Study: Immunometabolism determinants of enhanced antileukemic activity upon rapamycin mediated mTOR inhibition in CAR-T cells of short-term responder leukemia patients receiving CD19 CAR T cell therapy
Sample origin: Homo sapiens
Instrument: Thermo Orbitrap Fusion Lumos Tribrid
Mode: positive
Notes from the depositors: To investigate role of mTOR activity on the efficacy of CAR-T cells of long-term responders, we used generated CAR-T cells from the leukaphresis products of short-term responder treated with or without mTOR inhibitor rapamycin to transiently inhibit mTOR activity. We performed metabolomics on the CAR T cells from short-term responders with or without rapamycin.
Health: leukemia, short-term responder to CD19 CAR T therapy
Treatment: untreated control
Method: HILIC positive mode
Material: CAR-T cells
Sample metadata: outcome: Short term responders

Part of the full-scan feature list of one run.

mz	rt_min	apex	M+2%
544.339	8.27	1.6e5	-
261.078	8.27	1.3e5	-
522.355	8.28	9.7e5	-
100.112	8.28	2.4e5	-
243.112	8.28	1.8e5	-
510.355	8.30	2.5e5	-
130.159	8.32	5.5e5	-
182.165	8.32	3.2e5	-
466.329	8.32	2.0e5	-
510.391	8.32	1.6e5	-
518.321	8.32	1.5e5	-
152.047	8.33	1.8e5	-
482.404	8.34	1.8e5	-
241.204	8.35	5.8e5	-
92.037	8.35	3.1e5	-
120.982	8.36	1.3e5	-
130.159	8.37	4.7e5	-
482.360	8.37	2.5e5	-
502.293	8.37	2.5e5	-
178.123	8.37	1.4e5	-
157.134	8.37	1.2e5	-
438.298	8.39	1.4e5	-
247.167	8.40	3.5e5	-
236.176	8.40	1.4e5	-
299.010	8.41	3.9e5	-
95.060	8.41	3.5e5	-
301.009	8.41	3.2e5	-
101.107	8.42	3.5e5	-
267.968	8.42	3.4e5	-
269.966	8.42	3.0e5	-
117.113	8.42	2.9e5	-
130.159	8.45	4.8e5	-
234.197	8.45	1.7e5	-
653.550	8.47	3.0e5	-
196.144	8.47	2.5e5	-
482.324	8.47	2.4e5	-
651.534	8.47	1.4e5	-
887.563	8.48	5.4e5	-
481.400	8.48	3.5e5	-
655.565	8.48	3.1e5	28
838.557	8.48	2.0e5	-
836.542	8.48	1.9e5	-
840.572	8.48	1.3e5	-
125.107	8.49	6.2e5	-
625.519	8.49	4.7e5	-
286.073	8.49	2.5e5	-
73.076	8.49	2.5e5	-
197.128	8.49	1.7e5	-
422.195	8.49	1.2e5	-
92.037	8.50	2.8e5	-
341.305	8.50	2.4e5	-
170.129	8.51	4.2e5	-
73.076	8.51	3.7e5	-
106.086	8.51	2.7e5	-
889.575	8.51	1.6e5	-
104.110	8.52	5.1e5	12
778.559	8.52	4.1e5	19
814.558	8.52	2.6e5	-
599.504	8.52	2.2e5	-
267.207	8.52	2.1e5	-
816.572	8.52	1.4e5	-
95.060	8.53	3.5e5	-
392.246	8.53	1.7e5	-
605.551	8.54	1.1e6	10
125.107	8.54	7.5e5	-
537.169	8.54	7.5e5	-
130.159	8.54	5.3e5	-
129.102	8.54	4.8e5	-
138.043	8.54	3.1e5	-
438.047	8.54	2.2e5	-
101.071	8.54	1.8e5	-
812.542	8.54	1.8e5	-
788.544	8.54	1.4e5	-
307.044	8.55	4.9e5	-
603.535	8.55	4.8e5	-
104.109	8.55	4.3e5	-
134.118	8.55	3.2e5	-
559.151	8.55	2.4e5	-
367.056	8.55	2.1e5	-
601.519	8.55	1.3e5	-
225.160	8.55	1.3e5	-
123.080	8.55	1.2e5	-
129.102	8.56	8.9e5	-
265.177	8.56	3.2e5	-
139.123	8.56	3.1e5	-
117.113	8.56	2.6e5	-
577.519	8.56	2.5e5	-
118.086	8.56	1.9e5	-
87.092	8.56	1.6e5	-
153.090	8.56	1.4e5	-
251.070	8.56	1.2e5	-
124.087	8.57	7.2e5	-
156.984	8.57	3.3e5	-
337.143	8.57	2.5e5	-
81.045	8.59	5.9e5	-
85.076	8.59	4.1e5	-
95.060	8.59	3.0e5	-
115.087	8.60	1.6e5	-
86.096	8.61	2.0e5	-
553.059	8.64	2.3e5	-
